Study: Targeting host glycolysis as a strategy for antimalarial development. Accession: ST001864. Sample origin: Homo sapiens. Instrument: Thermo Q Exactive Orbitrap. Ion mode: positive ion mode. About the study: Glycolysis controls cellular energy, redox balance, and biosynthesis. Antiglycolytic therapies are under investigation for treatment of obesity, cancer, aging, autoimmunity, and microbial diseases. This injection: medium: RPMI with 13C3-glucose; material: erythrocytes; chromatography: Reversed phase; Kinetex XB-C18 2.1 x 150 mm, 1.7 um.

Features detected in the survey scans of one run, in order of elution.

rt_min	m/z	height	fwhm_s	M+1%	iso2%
2.03	322.106	1.9e5	6	-	-
2.03	155.974	1.4e5	11	-	-
2.03	126.103	1.2e5	35	-	-
2.03	238.071	1.1e5	15	-	-
2.03	116.962	1.1e5	23	-	-
2.03	124.087	1.1e5	8	-	-
2.03	147.076	9.8e4	36	-	-
2.03	82.538	9.3e4	8	-	-
2.03	154.967	9.2e4	28	-	-
2.03	163.148	9.0e4	6	-	-
2.03	98.962	8.5e4	5	-	-
2.03	373.098	7.9e4	5	-	-
2.03	112.087	6.2e4	4	-	-
2.04	131.053	1.3e5	11	-	-
2.04	104.107	1.2e5	13	-	-
2.06	108.081	6.5e4	6	-	-
2.07	82.066	1.8e5	25	-	-
2.07	158.003	9.1e4	29	-	-
2.07	111.092	8.2e4	50	-	-
2.07	229.975	7.6e4	7	-	-
2.07	115.039	6.8e4	5	-	-
2.08	261.144	6.8e4	7	-	-
2.09	121.966	8.5e4	18	-	-
2.09	181.086	7.8e4	13	-	-
2.09	177.958	7.0e4	8	-	-
2.11	102.536	7.9e4	12	-	-
2.11	100.113	7.3e4	7	-	-
2.11	120.056	6.8e4	8	-	-
2.11	169.159	5.8e4	6	-	-
2.13	131.113	8.9e4	6	-	-
2.13	237.959	6.0e4	4	-	-
2.14	133.975	5.9e4	7	-	-
2.15	111.969	8.9e4	24	-	-
2.15	159.065	7.3e4	7	-	-
2.17	127.513	9.0e4	6	-	-
2.19	199.988	2.0e5	35	-	-
2.19	140.951	1.5e5	14	-	-
2.19	158.118	7.0e4	13	-	-
2.20	144.982	1.3e5	53	-	-
2.20	156.991	1.2e5	14	-	-
2.20	112.018	1.1e5	23	-	-
2.20	117.960	9.2e4	29	-	-
2.20	126.972	8.9e4	20	-	-
2.20	145.035	8.8e4	14	-	-
2.20	303.883	8.4e4	4	-	-
2.20	174.112	6.3e4	6	-	-
2.21	303.058	2.3e5	28	-	-
2.21	186.981	1.8e5	28	-	-
2.21	107.951	1.6e5	27	-	-
2.21	185.984	1.5e5	28	-	-
2.21	144.957	1.5e5	22	-	-
2.21	156.966	1.2e5	28	-	-
2.21	120.981	9.3e4	21	-	-
2.21	90.948	9.3e4	22	-	-
2.21	142.967	7.4e4	10	-	-
2.21	161.060	6.8e4	17	-	-
2.21	134.045	6.0e4	5	-	-
2.22	116.972	2.3e5	40	-	-
2.22	161.970	2.3e5	22	-	-
2.22	143.959	2.2e5	7	-	-
2.22	116.967	1.9e5	31	-	-
2.22	163.940	1.8e5	3	-	-
2.22	162.967	1.5e5	21	-	-
2.22	118.943	1.4e5	7	-	-
2.22	161.012	1.2e5	12	-	-
2.22	153.956	1.0e5	26	-	-
2.22	238.928	9.0e4	23	-	-
2.22	150.014	8.9e4	12	-	-
2.22	145.954	8.7e4	5	-	-
2.22	163.965	8.6e4	19	-	-
2.22	140.996	8.1e4	17	-	-
2.22	128.019	6.4e4	5	-	-
2.22	175.119	6.3e4	10	-	-
2.22	239.089	5.9e4	3	-	-
2.23	100.511	2.2e5	28	-	-
2.23	200.972	2.1e5	31	-	-
2.23	245.078	9.7e4	16	-	-
2.23	191.081	7.1e4	12	-	-
2.23	168.066	7.1e4	8	-	-
2.23	100.113	7.1e4	33	-	-
2.23	79.520	6.8e4	8	-	-
2.23	131.086	6.6e4	6	-	-
2.24	99.532	2.0e5	19	-	-
2.24	261.144	8.1e4	6	-	-
2.24	84.064	7.0e4	8	-	-
2.24	101.035	5.2e4	5	-	-
2.25	233.113	1.1e5	6	-	-
2.27	122.020	1.1e5	29	-	-
2.27	131.123	7.4e4	13	-	-
2.27	126.092	6.7e4	5	-	-
2.27	142.098	6.6e4	10	-	-
2.27	151.087	5.6e4	3	-	-
2.28	131.113	7.8e4	18	-	-
2.31	210.933	7.6e4	16	-	-
2.31	286.958	7.1e4	13	-	-
2.31	156.138	6.8e4	7	-	-
2.31	97.077	6.6e4	7	-	-
2.31	199.108	5.5e4	6	-	-
2.33	309.094	7.6e4	5	-	-
2.33	156.077	7.0e4	6	-	-
2.33	273.167	6.2e4	11	-	-
2.34	326.056	7.9e4	10	-	-
2.35	308.081	1.6e5	23	-	-
2.35	211.941	9.1e4	35	-	-
2.35	356.075	7.3e4	18	-	-
2.35	261.088	7.0e4	12	-	-
2.35	615.156	6.4e4	10	-	-
2.36	213.941	8.4e4	32	-	-
2.36	329.005	5.5e4	7	-	-
2.40	193.930	1.7e5	27	-	-
2.40	136.931	7.7e4	27	-	-
2.40	133.927	7.0e4	9	-	-
2.40	71.086	6.4e4	8	-	-
2.41	223.963	8.4e4	28	-	-
2.41	234.956	6.8e4	16	-	-
2.41	165.066	6.0e4	7	-	-
2.41	183.077	5.1e4	6	-	-
2.42	261.037	8.9e4	28	-	-
2.42	130.131	7.4e4	15	-	-
2.42	635.140	5.3e4	12	-	-
2.45	110.020	9.5e4	7	-	-
2.47	291.907	6.7e4	14	-	-
2.48	134.060	6.5e4	25	-	-
2.48	150.091	6.2e4	15	-	-
2.49	218.984	2.1e5	32	-	-
2.49	236.957	7.7e4	33	-	-
2.49	131.070	6.1e4	3	-	-
2.50	155.118	6.4e4	6	-	-
2.50	154.050	6.1e4	28	-	-
2.50	183.077	5.7e4	3	-	-
2.50	251.164	5.6e4	5	-	-
2.53	124.087	8.4e4	27	-	-
2.53	197.190	5.9e4	3	-	-
2.53	174.132	5.4e4	14	-	-
2.53	101.035	5.3e4	7	-	-
2.54	275.935	1.3e5	25	-	-
2.54	131.123	7.9e4	6	-	-
2.54	132.984	6.3e4	9	-	-
2.54	142.123	6.1e4	7	-	-
2.54	156.077	5.4e4	22	-	-
2.54	228.899	5.2e4	7	-	-
2.54	261.088	4.3e4	4	-	-
2.57	186.112	5.5e4	10	-	-
2.58	252.918	1.1e5	27	-	-
2.58	173.021	7.0e4	24	-	-
2.58	192.138	6.7e4	15	-	-
2.58	263.053	6.3e4	7	-	-
2.58	297.082	6.1e4	11	-	-
2.59	324.217	9.9e4	16	-	-
2.59	125.043	5.7e4	8	-	-
2.59	197.092	5.7e4	5	-	-
2.59	180.065	5.5e4	5	-	-
2.59	144.085	5.1e4	7	-	-
2.60	203.139	5.7e4	3	-	-
2.60	190.050	5.5e4	7	-	-
2.63	120.045	5.8e4	10	-	-
2.63	194.081	5.3e4	6	-	-
2.65	273.167	6.5e4	32	-	-
2.65	128.115	5.7e4	3	-	-
2.65	286.958	5.2e4	5	-	-
2.66	103.076	6.0e4	16	-	-
2.66	117.074	5.7e4	10	-	-
2.66	116.011	5.7e4	10	-	-
2.66	332.885	5.1e4	5	-	-
2.66	126.078	5.0e4	10	-	-
2.67	103.051	6.1e4	32	-	-
2.67	199.108	4.7e4	7	-	-
2.67	251.164	4.4e4	5	-	-
2.68	100.080	7.1e4	7	-	-
2.68	228.899	6.0e4	4	-	-
2.68	257.247	5.7e4	9	-	-
2.68	151.087	4.8e4	10	-	-
2.68	115.964	4.6e4	9	-	-
2.69	179.143	5.9e4	15	-	-
2.69	149.117	5.3e4	24	-	-
2.69	81.053	5.1e4	5	-	-
2.72	111.021	5.4e4	10	-	-
2.72	172.133	4.9e4	5	-	-
2.72	133.086	4.7e4	6	-	-
2.73	162.055	5.1e4	13	-	-
2.74	79.034	6.7e4	4	-	-
2.74	165.128	6.3e4	19	-	-
2.74	180.066	5.3e4	13	-	-
2.74	97.512	5.0e4	4	-	-
2.76	131.123	7.7e4	8	-	-
2.76	79.009	5.8e4	3	-	-
2.76	352.117	4.8e4	5	-	-
2.77	112.087	5.9e4	25	-	-
2.77	203.139	5.1e4	9	-	-
2.78	133.105	5.2e4	3	-	-
2.78	110.105	4.9e4	16	-	-
2.79	105.037	1.0e5	37	-	-
2.79	105.070	4.6e4	7	-	-
2.84	170.958	4.8e4	6	-	-
2.84	174.132	4.7e4	7	-	-
2.85	87.064	4.8e4	3	-	-
2.85	172.133	4.6e4	9	-	-
2.85	126.103	4.1e4	6	-	-
2.87	67.055	4.8e4	10	-	-
2.87	152.115	4.4e4	6	-	-
2.89	103.095	4.7e4	8	-	-
2.89	113.000	4.3e4	9	-	-
2.90	79.031	8.4e4	3	-	-
2.90	126.078	4.9e4	7	-	-
2.91	144.085	4.2e4	4	-	-
2.92	100.080	6.0e4	3	-	-
2.97	133.086	5.0e4	9	-	-
2.97	151.087	4.7e4	5	-	-
2.98	138.091	5.5e4	10	-	-
